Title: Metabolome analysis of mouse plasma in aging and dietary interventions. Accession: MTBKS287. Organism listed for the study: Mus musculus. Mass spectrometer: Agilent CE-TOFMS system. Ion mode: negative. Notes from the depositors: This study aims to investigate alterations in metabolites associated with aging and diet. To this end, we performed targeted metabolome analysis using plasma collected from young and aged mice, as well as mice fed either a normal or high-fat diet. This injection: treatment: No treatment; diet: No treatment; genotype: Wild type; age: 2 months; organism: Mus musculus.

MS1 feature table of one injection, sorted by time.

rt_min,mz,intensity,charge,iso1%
18.42,61.719,1.5e3,-,-
18.43,60.609,3.6e3,-,-
18.43,61.883,1.3e3,-,-
18.45,61.558,1.7e3,-,-
18.46,62.027,2.5e3,-,-
18.46,65.999,1.5e3,-,-
18.46,121.650,1.5e3,-,-
18.47,58.691,4.2e3,-,-
18.49,120.702,3.0e3,-,-
18.50,92.224,4.5e3,-,-
18.50,92.313,3.6e3,-,-
18.50,120.651,3.2e3,-,-
18.50,682.022,1.7e3,-,-
18.50,61.682,1.5e3,-,-
18.52,59.922,7.7e3,-,-
18.52,120.172,7.1e3,-,-
18.52,92.190,5.0e3,-,-
18.52,58.900,4.2e3,-,-
18.52,121.233,2.2e3,-,-
18.52,118.235,2.0e3,-,-
18.52,118.273,1.9e3,-,-
18.53,60.419,4.4e3,-,-
18.53,60.754,2.9e3,-,-
18.53,94.991,1.8e3,-,-
18.53,118.021,1.7e3,-,-
18.54,144.995,1.9e3,-,-
18.54,58.447,1.3e3,-,-
18.56,119.988,6.1e3,-,-
18.57,682.029,1.7e3,-,-
18.57,62.066,1.5e3,-,-
18.59,60.772,2.8e3,-,-
18.59,92.447,2.3e3,-,-
18.59,121.560,1.7e3,-,-
18.59,62.094,1.4e3,-,-
18.61,58.976,4.0e3,-,-
18.62,58.726,4.2e3,-,-
18.62,194.984,2.2e3,-,-
18.63,60.382,4.7e3,-,-
18.63,118.895,1.5e3,-,-
18.64,121.778,1.3e3,-,-
18.64,92.705,1.3e3,-,-
18.65,92.335,3.1e3,-,-
18.65,61.280,2.1e3,-,-
18.66,120.689,3.0e3,-,-
18.66,118.660,1.7e3,-,-
18.66,294.982,1.5e3,-,-
18.67,60.572,3.7e3,-,-
18.67,121.361,1.8e3,-,-
18.67,61.591,1.6e3,-,-
18.69,60.206,6.3e3,-,-
18.69,194.988,2.1e3,-,-
18.69,121.399,1.8e3,-,-
18.70,60.319,5.3e3,-,-
18.70,92.424,2.7e3,-,-
18.71,60.184,7.0e3,-,-
18.71,119.981,6.2e3,-,-
18.76,92.224,4.5e3,-,-
18.77,682.029,1.6e3,-,-
18.80,120.779,2.8e3,-,-
18.81,92.402,2.8e3,-,-
18.81,121.566,1.7e3,-,-
18.81,65.998,1.6e3,-,-
18.81,72.995,1.3e3,-,-
18.82,120.242,5.5e3,-,-
18.82,60.881,2.7e3,-,-
18.83,58.611,3.5e3,-,-
18.83,92.380,2.7e3,-,-
18.83,92.447,2.3e3,-,-
18.83,118.046,1.8e3,-,-
18.84,120.836,2.9e3,-,-
18.85,118.438,1.9e3,-,-
18.86,118.927,1.9e3,-,-
18.88,106.024,1.9e3,-,-
18.89,120.344,4.9e3,-,-
18.89,60.419,4.4e3,-,-
18.90,60.166,7.0e3,-,-
18.91,150.047,1.5e3,-,-
18.92,124.035,1.9e3,-,-
18.93,61.445,1.9e3,-,-
18.94,121.278,2.0e3,-,-
18.95,62.027,2.3e3,-,-
18.95,106.021,1.7e3,-,-
18.95,61.614,1.6e3,-,-
18.95,118.894,1.5e3,-,-
18.98,121.483,1.7e3,-,-
18.99,120.172,7.2e3,-,-
19.00,682.021,1.6e3,-,-
19.00,92.648,1.5e3,-,-
19.00,61.746,1.5e3,-,-
19.03,60.790,2.9e3,-,-
19.03,121.284,2.1e3,-,-
19.03,61.664,1.6e3,-,-
19.04,122.036,2.6e3,-,-
19.04,118.926,1.8e3,-,-
19.04,61.682,1.7e3,-,-
19.05,58.856,4.2e3,-,-
19.06,94.014,4.4e3,-,-
19.06,118.198,2.0e3,-,-
19.06,118.603,1.8e3,-,-
19.08,120.638,3.3e3,-,-
19.08,121.803,1.4e3,-,-
19.09,120.376,4.5e3,-,-
19.10,152.063,1.6e3,-,-
19.11,194.989,2.2e3,-,-
19.12,60.166,6.7e3,-,-
19.12,60.835,2.7e3,-,-
19.12,118.248,1.9e3,-,-
19.12,118.003,1.9e3,-,-
19.12,150.047,1.5e3,-,-
19.13,58.669,4.0e3,-,-
19.13,118.780,1.6e3,-,-
19.14,92.313,3.5e3,-,-
19.14,61.417,1.9e3,-,-
19.14,123.993,1.8e3,-,-
19.15,119.885,7.3e3,-,-
19.15,120.370,4.5e3,-,-
19.15,120.990,2.4e3,-,-
19.16,60.695,3.3e3,-,-
19.18,60.908,2.7e3,-,-
19.18,682.030,1.4e3,-,-
19.19,134.044,3.1e3,-,-
19.20,60.559,3.9e3,-,-
19.21,92.268,4.0e3,-,-
19.21,61.090,3.3e3,-,-
19.21,61.486,1.9e3,-,-
19.21,89.024,1.5e3,-,-
19.22,121.688,1.5e3,-,-
19.22,65.998,1.5e3,-,-
19.23,77.023,2.0e3,-,-
19.24,61.280,2.2e3,-,-
19.24,61.536,1.7e3,-,-
19.25,120.172,7.2e3,-,-
19.25,120.561,3.6e3,-,-
19.25,120.779,2.9e3,-,-
19.25,122.036,2.5e3,-,-
19.25,118.488,1.9e3,-,-
19.25,106.025,1.6e3,-,-
19.26,60.790,2.7e3,-,-
19.28,120.676,3.1e3,-,-
19.28,121.142,2.8e3,-,-
19.28,194.983,2.1e3,-,-
19.28,123.989,1.6e3,-,-
19.29,89.027,1.4e3,-,-
19.30,60.256,5.8e3,-,-
19.30,58.775,4.2e3,-,-
19.30,92.446,2.4e3,-,-
19.31,60.206,6.5e3,-,-
19.31,62.066,1.4e3,-,-
19.32,118.926,1.7e3,-,-
19.32,118.603,1.7e3,-,-
19.32,696.023,1.3e3,-,-
19.33,92.391,2.7e3,-,-
19.34,60.631,3.6e3,-,-
19.34,60.831,2.8e3,-,-
19.34,120.945,2.3e3,-,-
19.34,61.354,2.0e3,-,-
19.34,121.444,1.9e3,-,-
19.34,118.514,1.8e3,-,-
19.34,236.074,1.7e3,-,-
19.34,61.678,1.5e3,-,-
19.40,61.317,2.0e3,-,-
19.41,61.226,2.2e3,-,-
19.42,58.847,4.0e3,-,-
19.42,58.607,3.9e3,-,-
19.43,119.892,7.1e3,-,-
19.43,60.958,2.5e3,-,-
19.43,194.988,2.5e3,-,-
19.43,61.563,1.6e3,-,-
19.44,118.134,2.0e3,-,-
19.44,77.022,1.5e3,-,-
19.47,120.702,3.2e3,-,-
19.47,106.021,1.8e3,-,-
19.47,123.989,1.6e3,-,-
19.47,150.048,1.6e3,-,-
19.47,121.765,1.5e3,-,-
19.48,121.316,2.1e3,-,-
19.49,144.990,2.1e3,-,-
19.50,60.256,5.9e3,-,-
19.50,60.314,5.3e3,-,-
19.50,92.397,2.6e3,-,-
19.50,123.993,1.8e3,-,-
19.51,106.024,1.8e3,-,-
19.51,61.463,1.7e3,-,-
19.51,152.058,1.6e3,-,-
19.52,120.190,6.8e3,-,-
19.52,61.682,1.5e3,-,-
19.53,120.600,3.3e3,-,-
19.53,120.843,2.6e3,-,-
19.54,61.764,1.4e3,-,-
19.54,62.230,1.3e3,-,-
19.55,120.644,3.3e3,-,-
19.55,89.027,1.8e3,-,-
19.57,60.184,7.0e3,-,-
19.58,60.717,3.2e3,-,-
19.59,124.039,1.7e3,-,-
19.60,120.408,4.2e3,-,-
19.60,120.485,3.9e3,-,-
19.61,124.035,1.8e3,-,-
19.62,92.374,2.9e3,-,-
19.62,134.047,2.4e3,-,-
19.62,92.553,1.8e3,-,-
19.63,120.172,7.2e3,-,-
19.63,118.641,1.8e3,-,-
19.64,94.996,1.5e3,-,-
19.65,61.381,1.9e3,-,-
19.65,121.573,1.8e3,-,-
19.65,118.723,1.6e3,-,-
19.67,60.332,5.0e3,-,-
19.67,120.434,4.0e3,-,-
19.67,144.990,2.0e3,-,-
19.67,61.518,1.7e3,-,-
19.68,60.166,7.0e3,-,-
19.69,120.280,5.3e3,-,-
19.69,120.472,4.0e3,-,-
19.69,60.645,3.3e3,-,-
19.69,118.476,1.9e3,-,-
19.69,294.981,1.7e3,-,-
19.70,58.567,3.3e3,-,-
19.70,123.993,1.7e3,-,-
19.71,92.458,2.3e3,-,-
19.71,118.628,1.7e3,-,-
19.72,120.932,2.4e3,-,-
19.72,61.399,2.0e3,-,-
19.72,121.406,1.9e3,-,-
19.73,61.426,1.8e3,-,-
19.74,60.881,2.7e3,-,-
19.75,92.246,4.0e3,-,-
19.75,194.983,2.4e3,-,-
19.78,120.172,7.1e3,-,-
19.78,120.734,2.9e3,-,-
19.78,118.362,1.9e3,-,-
19.78,682.023,1.6e3,-,-
19.79,61.883,1.3e3,-,-
19.80,119.821,8.3e3,-,-
19.80,61.190,2.4e3,-,-
19.80,106.021,1.9e3,-,-
19.81,119.936,6.5e3,-,-
19.81,118.894,1.6e3,-,-
19.82,60.184,6.4e3,-,-
19.82,94.991,1.9e3,-,-
19.82,61.536,1.8e3,-,-
19.83,60.459,4.3e3,-,-
19.83,120.421,4.3e3,-,-
19.83,118.046,1.8e3,-,-
19.83,92.587,1.7e3,-,-
19.83,72.996,1.4e3,-,-
19.84,59.917,8.1e3,-,-
19.85,58.704,4.3e3,-,-
19.85,58.802,4.3e3,-,-
19.85,61.312,2.2e3,-,-
19.87,60.545,3.7e3,-,-
19.87,120.625,3.1e3,-,-
19.87,61.957,1.4e3,-,-
19.88,118.084,1.8e3,-,-
19.88,61.618,1.6e3,-,-
19.88,150.047,1.4e3,-,-
19.90,61.308,2.1e3,-,-
19.90,96.973,1.6e3,-,-
19.90,152.059,1.5e3,-,-
19.91,60.274,5.6e3,-,-
19.92,682.028,1.7e3,-,-
19.96,119.974,6.6e3,-,-
19.96,118.141,2.0e3,-,-
19.96,106.025,1.8e3,-,-
19.97,60.917,2.6e3,-,-
19.97,194.983,2.1e3,-,-
19.98,92.224,4.2e3,-,-
19.98,60.672,3.3e3,-,-
19.98,58.490,2.0e3,-,-
19.99,120.485,3.8e3,-,-
19.99,60.600,3.4e3,-,-
19.99,61.094,3.0e3,-,-
20.00,119.942,7.0e3,-,-
20.00,58.864,4.2e3,-,-
20.00,120.971,2.3e3,-,-
20.00,61.883,1.3e3,-,-
20.01,122.046,2.4e3,-,-
20.01,61.636,1.6e3,-,-
20.01,92.632,1.6e3,-,-
20.02,120.172,6.9e3,-,-
20.02,123.990,1.6e3,-,-
20.03,58.883,4.0e3,-,-
20.03,92.273,3.9e3,-,-
20.03,118.596,1.7e3,-,-
20.06,194.988,2.3e3,-,-
20.07,60.166,6.8e3,-,-
20.08,60.283,5.9e3,-,-
20.08,60.378,4.7e3,-,-
20.08,61.924,1.4e3,-,-
20.08,73.031,1.3e3,-,-
20.09,60.482,4.0e3,-,-
20.09,92.526,1.8e3,-,-
20.10,121.239,2.1e3,-,-
20.10,61.563,1.6e3,-,-
20.11,58.767,4.1e3,-,-
20.11,60.473,4.1e3,-,-
20.11,92.548,1.9e3,-,-
20.11,106.025,1.8e3,-,-
20.13,59.886,8.2e3,-,-
20.13,120.945,2.6e3,-,-
20.14,119.974,6.2e3,-,-
20.14,194.988,2.1e3,-,-
20.14,61.709,1.5e3,-,-
20.16,60.958,2.5e3,-,-
20.17,58.798,4.3e3,-,-
20.17,92.604,1.7e3,-,-
20.17,72.994,1.5e3,-,-
20.18,89.028,1.7e3,-,-
20.18,118.932,1.7e3,-,-
20.19,121.406,1.9e3,-,-
20.19,61.828,1.4e3,-,-
20.20,60.206,6.3e3,-,-
20.20,60.717,3.1e3,-,-
20.20,123.993,1.8e3,-,-
20.20,61.545,1.7e3,-,-
20.20,92.637,1.6e3,-,-
20.21,682.021,1.6e3,-,-
20.22,118.065,1.9e3,-,-
20.22,61.911,1.3e3,-,-
20.23,124.035,1.9e3,-,-
20.23,89.024,1.7e3,-,-
20.23,118.653,1.7e3,-,-
20.24,106.021,1.8e3,-,-
20.26,119.988,5.8e3,-,-
20.28,58.611,3.5e3,-,-
20.28,199.169,2.7e3,-,-
20.28,60.885,2.6e3,-,-
20.28,152.059,1.7e3,-,-
20.28,62.130,1.4e3,-,-
20.29,118.293,1.9e3,-,-
20.29,242.173,1.8e3,-,-
20.29,121.894,1.4e3,-,-
20.29,92.733,1.3e3,-,-
20.31,60.147,8.1e3,-,-
20.31,94.015,4.5e3,-,-
20.31,199.174,2.7e3,-,-
20.32,118.552,1.8e3,-,-
20.33,58.572,3.3e3,-,-
20.33,120.728,2.8e3,-,-
20.33,89.027,1.4e3,-,-
20.34,60.554,3.7e3,-,-
20.34,92.336,3.2e3,-,-
20.34,61.089,3.0e3,-,-
20.34,121.496,1.8e3,-,-
20.34,121.534,1.7e3,-,-
20.36,65.999,1.4e3,-,-
20.38,62.032,2.4e3,-,-
20.39,60.899,2.7e3,-,-
20.39,64.992,1.3e3,-,-
20.41,119.847,7.7e3,-,-
20.41,58.528,2.9e3,-,-
20.41,121.508,1.7e3,-,-
20.41,121.624,1.5e3,-,-
20.42,106.021,1.6e3,-,-
20.43,60.166,6.8e3,-,-
20.43,682.021,1.8e3,-,-
20.45,92.190,4.8e3,-,-
20.45,118.122,2.0e3,-,-
20.46,60.184,6.4e3,-,-
20.46,150.047,1.4e3,-,-
20.47,61.838,1.4e3,-,-
20.47,121.791,1.4e3,-,-
20.48,118.160,2.0e3,-,-
20.48,118.059,1.8e3,-,-
20.48,92.637,1.5e3,-,-
20.48,61.856,1.4e3,-,-
20.49,94.015,4.7e3,-,-
20.49,60.726,3.0e3,-,-
20.49,60.749,2.9e3,-,-
20.49,61.185,2.4e3,-,-
20.49,77.023,1.6e3,-,-
20.49,66.001,1.5e3,-,-
20.50,59.922,7.7e3,-,-
20.50,94.990,1.6e3,-,-
20.51,342.086,1.9e3,-,-
20.52,118.400,2.0e3,-,-
20.53,92.358,3.1e3,-,-
20.53,61.212,2.4e3,-,-
20.55,124.040,1.8e3,-,-
20.56,92.291,3.5e3,-,-
20.56,194.984,2.1e3,-,-
20.57,60.283,5.6e3,-,-
20.57,120.721,2.9e3,-,-
20.57,118.666,1.7e3,-,-
20.57,94.996,1.4e3,-,-
20.58,77.999,3.5e3,-,-
20.58,118.476,1.7e3,-,-
20.58,118.933,1.7e3,-,-
20.58,294.981,1.7e3,-,-
20.58,61.609,1.6e3,-,-
20.58,121.894,1.3e3,-,-
20.59,60.482,4.3e3,-,-
20.59,118.046,1.8e3,-,-
20.59,118.009,1.7e3,-,-
20.59,61.883,1.4e3,-,-
20.60,60.392,4.7e3,-,-
20.60,61.673,1.6e3,-,-
20.61,59.877,8.4e3,-,-
20.61,58.660,3.8e3,-,-
20.61,120.613,3.3e3,-,-
